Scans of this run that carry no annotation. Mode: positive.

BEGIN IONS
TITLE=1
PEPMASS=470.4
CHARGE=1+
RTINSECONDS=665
195.1 32
246.8 60
306.4 36
371.2 23
374.0 24
378.2 22
381.3 22
418.9 23
426.1 39
430.9 21
436.6 37
439.4 23
455.3 100
464.1 31
END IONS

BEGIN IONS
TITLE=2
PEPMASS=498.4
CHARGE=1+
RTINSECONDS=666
275.9 5
315.2 5
361.0 5
385.5 17
411.2 13
412.5 16
441.4 9
455.3 100
459.3 4
461.8 6
473.0 32
481.9 27
482.9 26
485.3 11
END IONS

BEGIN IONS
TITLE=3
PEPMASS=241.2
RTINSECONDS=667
81.0 29
84.0 7
95.1 8
123.0 100
124.1 4
140.1 17
147.0 3
195.1 3
196.2 3
198.3 3
200.0 8
205.0 7
223.0 44
240.9 13
END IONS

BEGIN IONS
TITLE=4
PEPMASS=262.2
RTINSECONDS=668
192.2 4
199.3 3
206.3 6
215.9 5
217.1 4
218.9 22
220.0 100
220.9 27
227.1 7
239.0 4
240.8 4
241.7 4
244.1 21
262.1 3
END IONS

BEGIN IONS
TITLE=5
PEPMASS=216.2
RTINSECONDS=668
133.9 1
135.0 2
156.6 2
170.0 3
171.0 13
174.9 20
179.6 2
194.5 6
195.2 5
197.9 100
199.1 15
203.7 6
206.5 2
215.9 41
END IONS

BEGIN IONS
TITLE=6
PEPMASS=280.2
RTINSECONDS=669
87.0 7
205.0 6
206.0 12
217.1 9
239.2 26
244.0 10
256.7 6
258.1 7
261.3 5
262.0 5
263.1 100
270.7 4
271.2 6
280.2 14
END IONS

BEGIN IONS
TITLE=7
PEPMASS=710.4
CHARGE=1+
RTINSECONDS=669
323.1 9
341.1 6
353.3 3
398.5 3
410.1 6
456.3 4
471.2 5
474.4 4
661.5 3
675.1 4
679.4 4
693.2 10
694.1 100
702.5 7
END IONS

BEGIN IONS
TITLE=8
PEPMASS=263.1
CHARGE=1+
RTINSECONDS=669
157.2 3
187.0 17
217.0 18
220.1 1
221.0 8
221.8 3
222.7 2
227.1 1
245.1 100
246.2 1
254.7 1
END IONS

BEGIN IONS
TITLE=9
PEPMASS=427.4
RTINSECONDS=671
129.1 28
146.9 6
166.9 7
213.4 5
251.4 7
269.0 100
279.2 6
287.0 48
299.2 7
308.0 6
386.4 7
395.3 8
399.5 9
409.0 16
END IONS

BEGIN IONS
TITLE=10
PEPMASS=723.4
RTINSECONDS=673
265.3 9
397.2 17
441.0 18
558.1 24
559.1 13
561.2 100
635.2 23
649.8 26
668.3 59
673.4 22
677.3 21
679.2 78
680.4 62
714.2 52
END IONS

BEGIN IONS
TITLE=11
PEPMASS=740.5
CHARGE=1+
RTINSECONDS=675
312.2 3
326.9 5
355.2 2
398.5 22
450.9 3
560.4 2
564.1 2
638.8 5
681.0 2
698.2 3
723.9 18
724.6 11
725.1 100
736.1 2
END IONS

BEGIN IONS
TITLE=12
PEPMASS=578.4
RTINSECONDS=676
184.1 13
191.0 5
243.2 6
268.9 6
274.9 4
307.1 4
419.4 6
473.4 14
486.0 6
545.6 4
547.4 5
560.0 33
560.5 6
561.2 100
END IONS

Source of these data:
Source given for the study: sea water
Instrument: TSQ Vantage (Thermo Scientific)
This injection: setting: coastal bay, surface water; material: surface seawater; method: reverse phase LC, TSQ Vantage SRM, ESI
Data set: MetaboLights MTBLS293 - GNPS Metabolites from surface seawater collected in Narragansett Bay
